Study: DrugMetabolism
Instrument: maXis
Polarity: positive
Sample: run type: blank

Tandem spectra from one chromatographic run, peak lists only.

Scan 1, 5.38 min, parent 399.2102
[80.947 511, 88.050 1000, 125.096 592, 133.976 408, 135.002 714, 147.000 674, 156.137 592, 164.969 511, 175.973 531, 242.847 408, 249.002 735, 266.849 388, 286.951 470, 339.814 490, 353.290 408, 357.989 572, 359.875 735, 365.817 612, 367.001 551, 368.996 898, 377.273 939, 377.997 612, 382.350 511, 385.326 429, 387.429 572, 397.329 735]

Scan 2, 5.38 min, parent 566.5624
[90.976 170, 123.045 250, 130.094 128, 180.897 144, 181.085 175, 206.888 186, 254.821 303, 274.921 213, 277.086 112, 278.826 149, 281.282 112, 282.277 1000, 283.283 399, 284.293 106, 287.103 175, 299.306 527, 309.325 409, 310.312 952, 312.309 175, 327.334 622, 328.344 112, 342.770 175, 421.304 138, 460.767 122, 519.291 117, 549.253 112, 562.759 112, 566.567 484]

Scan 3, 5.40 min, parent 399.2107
[157.141 82, 198.866 59, 204.993 56, 225.878 54, 256.818 45, 280.808 115, 301.153 82, 304.965 118, 311.291 51, 316.195 82, 343.006 76, 359.832 68, 368.999 73, 379.311 99, 380.312 54, 381.321 110, 397.326 121, 399.213 1000]

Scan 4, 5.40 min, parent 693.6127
[190.904 40, 200.861 51, 270.810 59, 311.297 42, 325.117 34, 330.914 44, 349.233 40, 391.228 48, 423.169 30, 439.320 78, 440.331 53, 441.229 48, 456.988 40, 460.651 48, 461.763 36, 519.254 32, 576.880 36, 577.140 68, 630.607 44, 656.475 38, 662.186 91, 662.426 36, 666.062 42, 675.611 106, 677.598 30, 690.357 51, 693.617 1000]

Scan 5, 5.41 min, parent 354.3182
[83.087 43, 84.088 37, 84.973 36, 85.102 42, 95.016 46, 97.100 73, 101.041 34, 107.965 34, 109.106 43, 113.079 151, 119.054 43, 127.092 42, 129.071 85, 148.083 35, 215.186 57, 220.907 37, 286.086 40, 295.280 67, 313.293 483, 314.287 70, 331.306 1000, 332.314 209, 333.301 36, 337.309 36, 341.106 50, 350.312 65, 351.325 40, 354.319 197]

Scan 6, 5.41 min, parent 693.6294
[216.922 295, 249.141 269, 264.929 295, 311.301 269, 336.970 269, 432.674 372, 439.316 244, 521.387 474, 525.396 320, 536.526 385, 643.592 218, 649.351 295, 659.386 449, 675.603 269, 675.665 269, 676.602 641, 677.074 218, 677.591 1000, 679.613 256, 691.396 513]

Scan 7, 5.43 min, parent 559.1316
[107.963 22, 176.984 29, 200.032 34, 225.064 26, 226.060 24, 242.847 15, 281.048 17, 291.047 17, 301.212 26, 302.061 32, 312.158 26, 322.841 24, 358.072 20, 372.098 58, 376.859 26, 380.303 33, 387.284 20, 390.305 15, 402.840 19, 475.195 22, 515.306 22, 518.966 33, 519.252 29, 531.741 23, 556.534 26, 557.367 28, 557.453 38, 559.133 1000]

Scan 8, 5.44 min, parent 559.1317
[158.963 6, 197.080 7, 223.069 9, 224.068 6, 225.043 9, 230.087 5, 249.156 6, 269.005 6, 287.001 6, 301.213 18, 340.844 6, 352.893 6, 353.275 7, 356.070 15, 357.067 23, 373.069 8, 373.101 19, 374.092 11, 375.100 12, 375.965 8, 457.414 6, 483.790 8, 485.443 8, 517.007 6, 521.990 7, 535.067 6, 557.397 6, 559.131 1000]

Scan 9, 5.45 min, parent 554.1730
[107.961 129, 151.026 73, 223.003 82, 223.065 668, 224.063 80, 225.045 303, 226.046 68, 233.120 71, 267.001 188, 281.049 132, 283.044 78, 297.084 186, 299.080 80, 301.060 153, 301.212 71, 302.104 87, 355.067 546, 356.027 104, 356.070 275, 357.068 75, 358.065 94, 371.105 1000, 372.101 146, 373.096 118, 446.288 71, 473.130 75, 550.636 263, 551.639 348]

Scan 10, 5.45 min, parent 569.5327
[111.004 65, 140.063 51, 282.281 49, 283.285 104, 284.188 83, 286.984 69, 310.310 104, 311.308 109, 312.328 53, 317.249 69, 328.334 95, 333.821 72, 340.925 53, 343.779 69, 346.786 81, 377.082 102, 489.359 76, 497.419 76, 510.793 49, 514.733 81, 550.335 69, 551.524 310, 552.527 65, 561.051 90, 566.573 222, 566.670 60, 567.578 102, 569.529 1000]

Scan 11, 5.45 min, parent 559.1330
[75.043 62, 80.947 39, 140.071 49, 153.090 45, 166.996 55, 187.218 60, 223.060 47, 245.952 41, 257.174 39, 301.217 89, 303.207 42, 328.975 39, 358.079 52, 373.089 68, 373.121 52, 375.116 45, 430.273 37, 461.863 60, 471.812 50, 485.308 42, 492.164 86, 519.255 41, 535.207 45, 542.494 42, 550.737 54, 556.333 36, 557.484 44, 559.134 1000]

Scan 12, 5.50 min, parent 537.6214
[179.106 214, 216.919 228, 223.067 207, 245.115 221, 256.295 165, 260.075 179, 267.840 172, 284.291 186, 298.099 193, 340.775 221, 355.071 345, 356.063 310, 360.948 172, 361.253 290, 371.097 221, 373.091 290, 395.290 255, 399.130 186, 415.044 186, 476.304 200, 489.809 228, 497.280 303, 498.284 200, 518.307 159, 521.331 186, 523.418 165, 535.317 207, 537.624 1000]

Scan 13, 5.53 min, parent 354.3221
[77.004 193, 78.004 76, 101.041 70, 101.057 72, 103.056 72, 107.966 51, 111.064 96, 113.073 61, 117.072 199, 129.071 115, 130.077 62, 141.104 70, 147.083 158, 183.162 51, 190.946 104, 239.057 53, 247.017 66, 249.223 68, 251.275 76, 285.262 62, 313.292 184, 314.296 148, 331.303 1000, 332.311 248, 333.298 100, 334.332 53, 352.381 59, 354.319 383]

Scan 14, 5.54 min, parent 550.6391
[129.072 390, 196.867 531, 215.103 375, 226.980 344, 254.820 375, 256.831 437, 283.183 547, 298.347 1000, 300.355 359, 304.970 359, 314.341 359, 325.163 547, 353.770 750, 381.303 437, 383.297 562, 398.820 328, 399.096 578, 414.368 484, 430.680 297, 449.501 625, 467.675 266, 511.762 281, 516.301 422, 517.470 266]

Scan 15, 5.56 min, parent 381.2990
[82.943 58, 123.084 68, 145.043 72, 184.887 45, 190.903 50, 224.033 50, 254.248 74, 254.816 62, 293.182 50, 310.104 64, 312.938 58, 321.163 72, 321.315 78, 338.338 70, 347.289 48, 363.316 48, 379.178 87, 379.350 70, 381.302 1000]

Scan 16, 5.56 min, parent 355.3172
[74.994 97, 80.946 91, 97.050 91, 106.027 155, 109.102 79, 113.076 91, 127.088 94, 129.074 164, 131.087 103, 149.081 112, 151.094 55, 159.114 64, 227.025 103, 248.209 106, 283.255 85, 295.284 161, 296.280 179, 313.295 464, 314.299 194, 331.207 67, 331.302 1000, 332.308 255, 349.309 106, 353.268 209]

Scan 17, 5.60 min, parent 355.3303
[75.026 126, 77.002 278, 85.099 120, 89.042 91, 99.114 71, 112.122 117, 113.078 120, 121.069 120, 127.094 94, 131.087 249, 135.079 120, 149.134 117, 205.194 78, 244.836 74, 245.235 104, 254.887 81, 294.181 84, 295.274 71, 303.269 78, 313.289 227, 314.287 78, 331.306 1000, 332.309 569, 332.875 126, 333.300 146, 349.314 304, 353.204 71, 353.288 84]

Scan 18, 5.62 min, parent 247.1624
[124.086 1000, 124.831 47, 201.134 133, 206.138 91, 213.888 76]

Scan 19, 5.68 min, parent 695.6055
[98.919 37, 198.995 53, 223.085 45, 225.877 43, 254.826 33, 254.896 31, 278.807 32, 285.128 43, 311.299 28, 314.201 60, 354.788 43, 377.004 39, 381.306 48, 488.791 29, 490.796 48, 493.658 41, 556.271 40, 656.989 37, 675.621 40, 677.581 41, 678.543 31, 678.612 29, 688.824 29, 692.385 32, 693.393 59, 693.548 43, 693.614 1000, 693.685 37]

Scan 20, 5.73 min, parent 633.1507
[209.034 35, 223.078 32, 225.068 58, 226.980 27, 297.081 32, 299.840 24, 309.169 24, 349.153 28, 357.072 46, 358.039 28, 358.078 24, 359.029 46, 373.095 63, 375.077 36, 381.337 35, 408.251 27, 415.114 24, 445.101 27, 448.394 27, 461.979 24, 469.862 32, 476.220 30, 537.015 31, 557.118 25, 597.078 28, 630.121 26, 631.610 28, 633.150 1000]

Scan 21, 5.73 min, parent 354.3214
[85.102 86, 111.064 89, 117.072 204, 128.097 78, 128.952 81, 147.085 134, 148.087 75, 149.101 102, 158.962 83, 225.261 91, 230.141 83, 230.201 65, 239.096 129, 255.221 137, 261.222 59, 266.998 73, 287.022 78, 290.257 75, 295.283 239, 303.277 91, 313.264 59, 313.294 339, 315.297 121, 331.303 1000, 332.303 218, 333.306 86, 351.194 142, 354.319 650]

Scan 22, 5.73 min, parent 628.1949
[121.013 176, 178.964 54, 199.099 68, 223.067 435, 224.062 97, 225.044 112, 266.994 157, 281.050 100, 285.012 91, 297.077 211, 298.081 71, 299.063 217, 300.062 126, 344.781 71, 355.069 1000, 356.073 316, 357.069 149, 371.103 768, 372.097 216, 373.093 105, 374.089 54, 391.324 55, 429.091 69, 430.085 62, 431.097 83, 443.137 57, 445.114 154, 446.135 151]

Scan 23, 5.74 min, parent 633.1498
[140.137 7, 208.045 6, 223.060 30, 224.064 10, 225.063 19, 231.132 5, 243.083 5, 251.963 5, 269.002 5, 283.030 5, 300.075 9, 344.775 6, 355.068 27, 356.064 15, 357.070 33, 371.105 23, 372.056 7, 372.103 26, 373.103 45, 374.103 13, 431.090 7, 433.077 6, 447.114 21, 448.124 9, 449.129 8, 623.418 7, 625.427 6, 633.150 1000]

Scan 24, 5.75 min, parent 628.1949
[176.874 44, 208.031 57, 223.065 382, 224.065 129, 225.049 123, 267.001 169, 267.998 44, 281.053 189, 282.044 47, 285.012 114, 286.012 100, 297.084 136, 299.063 217, 300.062 84, 341.018 47, 355.070 979, 356.069 333, 357.069 242, 359.029 130, 371.101 1000, 372.103 380, 373.105 200, 374.102 135, 375.116 49, 429.080 94, 430.096 60, 445.123 135, 625.037 79]

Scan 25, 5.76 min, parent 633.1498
[123.041 12, 187.987 12, 223.064 45, 224.061 13, 227.036 14, 269.001 16, 281.049 15, 286.012 20, 287.007 13, 299.084 13, 306.826 16, 336.765 16, 341.860 15, 355.067 13, 357.076 68, 358.063 13, 371.104 19, 372.104 32, 373.103 52, 374.061 11, 374.104 43, 375.102 16, 447.116 41, 448.124 16, 469.074 14, 587.060 13, 604.316 12, 633.152 1000]

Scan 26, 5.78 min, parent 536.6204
[122.060 74, 137.033 79, 137.060 77, 184.882 140, 229.000 84, 265.194 66, 282.289 127, 285.016 69, 308.851 69, 309.127 84, 321.240 87, 330.253 82, 371.165 53, 411.266 82, 424.795 63, 442.230 69, 450.030 79, 466.234 69, 471.712 61, 489.817 66, 493.730 92, 497.293 63, 498.026 82, 499.320 92, 534.339 66, 534.445 55, 534.595 61, 536.615 1000]

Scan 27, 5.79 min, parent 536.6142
[223.092 53, 256.259 107, 258.207 58, 282.283 53, 284.345 104, 288.834 62, 299.305 70, 302.820 53, 306.268 53, 346.131 58, 356.061 64, 361.210 64, 363.176 58, 367.197 53, 388.786 55, 401.793 83, 420.712 62, 433.722 73, 453.781 55, 472.671 55, 475.998 60, 477.272 62, 489.817 119, 497.283 90, 499.262 60, 520.521 66, 533.387 53, 536.616 1000]

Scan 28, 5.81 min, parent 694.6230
[99.041 84, 153.092 49, 184.012 58, 188.122 67, 287.789 51, 296.931 67, 326.154 64, 354.286 53, 355.300 56, 394.258 53, 397.814 73, 457.829 78, 461.262 56, 512.993 71, 513.842 60, 529.034 73, 545.413 73, 580.256 56, 631.484 49, 664.041 113, 675.601 222, 676.599 265, 677.601 80, 678.592 84, 691.453 58, 692.391 67, 692.692 49, 694.622 1000]

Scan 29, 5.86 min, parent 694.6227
[107.964 52, 256.057 77, 257.958 55, 314.295 52, 369.797 64, 383.364 39, 432.829 59, 437.198 50, 480.987 43, 522.757 43, 544.149 68, 550.690 41, 552.502 43, 630.616 39, 652.666 43, 652.940 37, 663.246 48, 674.184 46, 675.601 273, 676.521 68, 676.602 188, 677.591 114, 678.976 54, 691.450 45, 692.502 46, 692.550 50, 692.617 46, 694.617 1000]

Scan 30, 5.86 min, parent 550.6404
[80.948 596, 97.095 561, 158.964 1000, 206.888 333, 216.923 403, 221.116 491, 232.067 474, 282.280 351, 290.050 596, 298.349 859, 314.775 386, 324.147 842, 353.274 456, 381.303 947, 383.763 579, 402.955 474, 411.088 368, 475.362 509, 503.332 281, 511.273 333, 513.377 491, 513.948 474, 544.388 368, 548.288 298, 548.620 491]

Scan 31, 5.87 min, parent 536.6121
[167.141 82, 184.887 132, 206.894 79, 237.112 76, 242.845 61, 256.273 97, 281.298 71, 282.278 155, 283.270 76, 283.289 76, 299.306 89, 300.311 79, 300.810 100, 303.354 63, 369.823 58, 400.731 103, 439.306 84, 451.962 63, 452.786 50, 454.787 50, 457.307 55, 469.155 89, 470.651 111, 477.683 74, 487.817 68, 512.977 79, 534.971 97, 536.615 1000]

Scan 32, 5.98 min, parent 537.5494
[153.001 109, 172.865 136, 208.888 85, 216.926 122, 254.250 61, 261.178 105, 281.302 245, 282.278 1000, 283.289 286, 284.291 153, 284.328 65, 299.304 401, 300.806 167, 304.009 88, 312.971 143, 318.799 170, 331.196 112, 385.168 58, 408.782 160, 410.742 92, 433.334 61, 448.922 75, 466.239 102, 489.959 78, 499.281 78, 500.100 58, 537.547 252]

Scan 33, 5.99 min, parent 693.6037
[168.997 211, 251.228 309, 266.857 293, 295.152 268, 297.012 349, 300.795 203, 308.067 301, 329.851 333, 337.794 244, 346.194 260, 346.316 236, 350.972 211, 357.071 260, 375.303 276, 432.836 252, 439.311 423, 446.269 228, 504.960 236, 529.162 236, 540.617 252, 543.960 219, 551.480 203, 564.112 252, 675.599 1000, 677.592 333, 678.599 487, 688.652 211, 690.513 634]

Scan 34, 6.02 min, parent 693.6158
[178.094 53, 190.897 48, 222.976 42, 292.224 40, 339.942 42, 346.809 53, 370.979 43, 394.875 40, 401.734 45, 429.782 43, 440.927 42, 468.895 39, 497.383 39, 504.750 56, 527.254 53, 547.624 40, 572.694 39, 587.744 39, 588.654 39, 649.241 67, 659.937 37, 675.609 220, 676.596 177, 677.583 42, 677.728 58, 690.514 51, 691.512 88, 693.615 1000]

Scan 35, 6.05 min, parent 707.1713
[149.046 14, 204.041 15, 206.984 11, 266.827 11, 297.087 16, 299.078 15, 300.260 12, 301.056 15, 336.246 11, 355.063 17, 356.066 21, 357.070 32, 370.820 14, 372.103 22, 373.103 28, 384.780 15, 391.089 10, 432.089 13, 447.122 11, 448.112 10, 498.100 17, 576.481 11, 581.926 12, 644.006 22, 673.569 11, 691.132 12, 705.492 12, 707.169 1000]

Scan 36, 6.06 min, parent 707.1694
[207.031 10, 223.063 7, 225.069 6, 242.086 5, 268.996 6, 282.057 8, 287.003 9, 297.087 10, 298.084 6, 299.068 11, 300.087 6, 301.062 6, 318.089 6, 355.064 19, 356.080 6, 357.069 21, 358.066 20, 371.075 6, 371.101 10, 372.106 22, 373.100 20, 374.098 10, 375.111 7, 430.091 9, 431.077 9, 447.118 8, 669.165 6, 707.170 1000]

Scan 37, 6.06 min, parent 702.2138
[149.044 113, 167.056 88, 168.054 88, 207.032 281, 223.062 459, 225.041 144, 266.998 210, 281.050 168, 285.009 179, 297.090 280, 299.071 241, 301.053 80, 341.022 124, 355.072 762, 356.069 521, 357.069 175, 359.026 281, 371.100 1000, 372.102 343, 373.100 281, 374.105 83, 389.108 76, 429.089 468, 430.088 190, 431.090 119, 445.124 345, 446.118 243, 559.508 83]

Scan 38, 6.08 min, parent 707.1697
[167.055 9, 181.949 8, 223.068 11, 224.064 13, 261.882 8, 267.991 15, 284.061 10, 299.065 9, 299.080 9, 300.088 8, 334.100 8, 341.017 13, 342.017 8, 355.063 23, 356.069 11, 359.030 11, 371.103 8, 372.107 9, 373.105 11, 381.296 8, 381.792 8, 397.029 8, 403.718 8, 431.092 12, 644.007 13, 657.606 9, 669.318 8, 707.170 1000]

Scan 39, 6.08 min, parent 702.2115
[147.062 141, 223.066 239, 225.056 278, 239.078 131, 258.822 110, 266.999 147, 281.052 397, 283.051 211, 285.010 397, 297.081 110, 299.069 349, 355.067 499, 355.851 128, 356.063 345, 357.087 131, 359.024 333, 371.099 1000, 372.120 208, 373.099 453, 374.106 187, 429.090 483, 430.097 284, 445.125 630, 446.119 165, 448.111 113, 559.518 119, 606.415 159, 644.026 180]

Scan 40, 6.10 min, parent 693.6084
[174.049 43, 184.047 38, 273.922 53, 311.292 38, 363.316 38, 373.287 56, 405.175 58, 416.947 38, 439.316 79, 440.326 46, 445.271 49, 456.009 44, 465.190 38, 469.369 36, 487.742 61, 520.838 35, 547.188 41, 552.407 58, 633.422 49, 635.143 43, 654.468 36, 656.823 36, 675.485 39, 675.607 291, 676.597 86, 676.639 105, 677.570 89, 693.618 1000]

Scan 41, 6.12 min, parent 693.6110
[90.973 32, 99.045 30, 231.141 37, 256.822 36, 266.820 30, 330.862 42, 340.907 35, 345.788 35, 357.849 34, 402.949 38, 422.082 32, 439.309 75, 466.078 31, 468.689 32, 488.133 43, 504.889 35, 532.880 41, 557.036 38, 566.776 30, 582.940 30, 642.027 37, 675.606 137, 676.601 54, 687.969 33, 690.047 46, 690.438 37, 691.510 83, 693.615 1000]

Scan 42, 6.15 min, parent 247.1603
[80.947 118, 82.945 45, 107.967 50, 124.085 1000, 125.088 126, 131.941 41, 148.079 49, 153.959 31, 165.118 89, 182.967 25, 187.034 25, 206.138 35, 222.862 46]

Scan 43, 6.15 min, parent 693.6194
[80.945 91, 177.108 40, 212.072 33, 302.083 37, 342.762 41, 354.969 34, 378.981 40, 401.838 49, 407.170 44, 407.829 34, 411.000 33, 440.317 33, 445.747 39, 463.847 44, 474.721 40, 480.680 37, 521.718 39, 542.946 46, 567.828 36, 655.833 35, 660.380 37, 675.604 115, 676.605 105, 677.573 69, 678.581 49, 690.642 39, 691.477 56, 693.617 1000]

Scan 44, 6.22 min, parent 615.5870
[92.981 572, 148.981 589, 216.923 429, 223.887 500, 249.926 518, 254.823 375, 258.812 643, 265.961 465, 310.959 482, 319.069 447, 329.955 679, 335.138 536, 343.217 1000, 417.030 500, 421.764 607, 446.790 661, 447.941 429, 455.808 589, 471.208 518, 473.918 447, 518.881 572, 559.531 840, 560.530 429, 577.205 625, 589.741 643, 595.456 447, 600.399 500, 613.391 536]

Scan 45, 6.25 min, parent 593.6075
[80.946 172, 123.078 83, 140.071 138, 158.959 80, 180.897 100, 198.855 95, 231.975 97, 237.184 97, 247.168 103, 251.088 80, 281.047 92, 283.834 86, 309.325 456, 310.312 1000, 311.318 206, 312.313 80, 327.351 269, 328.340 152, 400.830 115, 416.723 86, 422.872 86, 444.382 92, 481.026 92, 483.451 97, 494.778 89, 591.662 103, 591.997 97, 593.599 630]

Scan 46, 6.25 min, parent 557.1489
[80.947 679, 135.970 566, 162.907 585, 182.162 321, 185.132 566, 198.862 604, 208.897 566, 214.989 566, 223.061 566, 243.064 792, 266.844 490, 272.124 547, 280.270 472, 326.734 396, 337.117 415, 342.773 642, 346.865 490, 357.101 585, 385.236 396, 419.194 377, 430.725 490, 439.273 396, 474.813 566, 515.384 604, 557.143 1000]

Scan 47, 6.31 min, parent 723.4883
[181.070 80, 184.887 76, 190.998 85, 223.095 90, 245.915 73, 292.864 83, 316.772 78, 402.727 92, 437.240 101, 461.797 87, 480.139 71, 496.261 68, 551.333 182, 552.323 118, 558.102 87, 604.863 85, 607.382 182, 663.457 639, 664.452 160, 665.453 97, 672.410 68, 675.565 83, 679.663 73, 685.439 1000, 686.437 300, 700.498 71, 720.970 80, 721.544 76]

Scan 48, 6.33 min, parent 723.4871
[140.068 32, 177.014 31, 193.083 35, 223.086 44, 247.015 43, 302.806 29, 303.789 34, 313.848 32, 328.728 34, 344.766 34, 365.207 32, 379.337 36, 428.675 36, 495.266 143, 496.251 39, 497.276 36, 551.331 70, 552.337 72, 607.390 175, 608.400 93, 628.439 31, 663.457 211, 664.455 109, 665.451 39, 685.435 1000, 685.727 39, 686.445 245, 687.442 52]

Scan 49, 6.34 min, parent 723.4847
[82.941 27, 123.078 31, 130.062 24, 383.144 27, 385.780 27, 425.094 34, 435.836 24, 439.200 76, 495.265 209, 551.330 138, 552.330 85, 553.352 26, 579.938 29, 581.242 24, 607.391 178, 609.394 30, 634.950 31, 663.460 269, 664.396 41, 664.461 108, 665.458 46, 684.286 32, 685.255 24, 685.438 1000, 686.435 376, 687.449 57, 721.631 26, 723.486 24]

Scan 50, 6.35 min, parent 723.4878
[225.936 23, 257.063 23, 327.084 30, 344.769 37, 383.137 20, 384.152 21, 439.205 64, 495.256 85, 496.264 34, 497.283 21, 529.678 27, 546.109 22, 551.326 75, 552.332 59, 601.449 22, 607.391 224, 608.399 39, 637.489 21, 663.348 22, 663.453 617, 664.451 291, 665.460 46, 685.284 21, 685.435 1000, 686.438 297, 687.449 51]

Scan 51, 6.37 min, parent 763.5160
[101.071 1000, 107.967 101, 119.086 114, 123.042 73, 133.982 76, 161.979 82, 169.046 98, 198.856 85, 208.891 108, 224.944 76, 348.147 79, 350.999 101, 403.803 95, 440.738 98, 441.405 108, 477.183 95, 520.256 70, 546.912 101, 578.039 82, 585.396 79, 593.346 85, 593.425 82, 597.415 92, 610.848 85, 675.602 95, 682.186 76, 693.336 73, 721.026 111]
